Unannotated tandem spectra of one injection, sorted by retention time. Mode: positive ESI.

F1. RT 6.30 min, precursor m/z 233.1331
<pre>
70.058|59
99.061|5
136.081|100
164.121|8
173.019|46
188.136|99
189.067|5
205.168|29
206.256|5
215.058|7
</pre>

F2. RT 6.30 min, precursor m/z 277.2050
<pre>
113.106|15
141.072|59
142.090|4
154.116|4
164.101|100
165.066|10
</pre>

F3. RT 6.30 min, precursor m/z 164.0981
<pre>
81.025|21
96.027|7
108.051|31
117.114|21
122.068|11
135.053|100
</pre>

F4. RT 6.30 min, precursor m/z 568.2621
<pre>
244.106|24
325.137|16
339.172|10
414.139|100
415.214|23
493.245|77
494.274|22
511.187|10
550.259|52
551.258|10
</pre>

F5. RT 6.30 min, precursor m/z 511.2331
<pre>
226.228|12
244.130|25
268.065|10
301.126|19
311.185|12
339.083|17
408.146|13
414.155|100
415.148|21
436.266|24
</pre>

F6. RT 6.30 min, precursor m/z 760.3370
<pre>
511.177|24
685.260|23
691.288|52
692.407|28
723.508|22
725.339|27
732.378|19
741.251|52
742.318|100
743.273|77
</pre>

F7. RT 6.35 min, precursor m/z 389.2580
<pre>
245.185|14
323.179|96
324.206|9
353.171|9
371.195|100
372.149|11
</pre>

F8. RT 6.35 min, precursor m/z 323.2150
<pre>
117.045|4
135.122|6
141.090|10
164.131|78
165.083|9
210.100|96
211.134|12
277.226|100
278.165|22
</pre>

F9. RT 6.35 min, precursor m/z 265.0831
<pre>
195.144|29
211.146|26
219.098|26
222.021|63
223.051|89
235.106|79
236.114|58
237.094|100
238.060|29
247.064|63
</pre>

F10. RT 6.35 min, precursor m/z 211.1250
<pre>
141.141|24
167.097|11
169.125|90
170.079|12
182.091|9
193.138|100
194.121|25
205.138|32
206.082|35
207.164|17
</pre>

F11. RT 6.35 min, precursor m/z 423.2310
<pre>
279.179|16
357.161|74
358.114|5
387.201|8
405.211|100
406.251|5
</pre>

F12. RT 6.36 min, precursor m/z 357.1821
<pre>
164.074|9
171.102|7
198.160|24
210.153|26
244.138|8
311.165|100
312.176|33
</pre>

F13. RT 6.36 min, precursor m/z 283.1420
<pre>
195.075|5
211.129|23
223.141|11
235.153|15
236.170|5
239.117|100
240.068|18
247.094|21
265.073|24
266.056|5
</pre>

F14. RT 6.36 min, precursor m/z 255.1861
<pre>
187.045|17
195.173|16
199.076|69
200.031|17
225.257|37
226.122|24
227.087|100
228.074|29
237.108|45
238.126|16
</pre>

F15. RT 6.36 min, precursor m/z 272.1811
<pre>
225.226|16
226.139|31
227.084|19
243.191|100
244.142|43
245.005|19
253.061|27
254.160|44
255.130|52
265.038|37
</pre>

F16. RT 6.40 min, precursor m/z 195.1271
<pre>
94.082|9
126.936|9
138.997|5
142.017|19
166.129|5
167.085|100
168.111|58
168.964|5
195.123|77
</pre>

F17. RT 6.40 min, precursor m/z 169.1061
<pre>
70.036|5
124.107|55
141.080|100
</pre>

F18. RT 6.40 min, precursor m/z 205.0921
<pre>
162.072|54
178.977|100
185.966|94
</pre>

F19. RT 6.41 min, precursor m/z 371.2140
<pre>
323.191|100
324.128|6
335.123|7
353.121|44
354.119|12
</pre>

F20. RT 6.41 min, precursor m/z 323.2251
<pre>
135.114|7
141.114|8
164.082|65
165.076|11
210.061|88
211.044|15
238.997|6
277.222|100
278.181|27
</pre>

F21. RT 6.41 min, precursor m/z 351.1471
<pre>
192.101|100
193.109|6
220.096|59
221.090|5
238.036|4
253.104|7
277.134|4
305.159|27
333.141|15
</pre>

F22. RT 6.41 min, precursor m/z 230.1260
<pre>
156.081|80
157.059|9
168.051|56
170.058|100
183.124|92
184.088|59
185.092|20
186.116|11
202.078|42
212.091|44
</pre>

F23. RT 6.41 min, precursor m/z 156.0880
<pre>
129.098|100
130.046|12
</pre>

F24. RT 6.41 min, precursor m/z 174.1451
<pre>
130.055|6
132.146|53
133.179|5
144.077|9
146.082|6
156.067|100
</pre>

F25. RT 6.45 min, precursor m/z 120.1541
<pre>
93.062|23
103.080|100
104.035|6
</pre>

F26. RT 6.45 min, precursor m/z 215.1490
<pre>
67.941|7
70.085|4
120.126|100
170.103|19
187.130|95
188.114|4
</pre>

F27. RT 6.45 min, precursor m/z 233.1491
<pre>
86.011|73
120.074|100
170.079|96
170.954|8
187.144|39
188.130|63
197.099|9
205.129|11
215.076|31
216.018|6
</pre>

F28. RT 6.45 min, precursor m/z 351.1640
<pre>
192.072|100
193.024|8
220.085|63
221.058|5
238.054|6
253.164|7
277.082|6
305.144|29
306.058|4
333.130|14
</pre>

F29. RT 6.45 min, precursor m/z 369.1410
<pre>
253.128|8
254.101|42
255.106|41
256.027|7
321.149|100
322.116|11
323.128|19
324.134|7
351.194|36
352.106|7
</pre>

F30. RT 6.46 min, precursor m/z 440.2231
<pre>
155.124|6
171.133|8
268.084|15
286.164|100
287.103|9
325.185|93
326.103|22
383.182|13
422.194|29
423.338|7
</pre>

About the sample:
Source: Trichophyton erinacei
Acquired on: Orbitrap Fusion
Material: culture broth extract
Strain: IMI 101051
Medium: Sabouraud dextrose broth
Extract: HP-20 resin, acetone eluate
Project: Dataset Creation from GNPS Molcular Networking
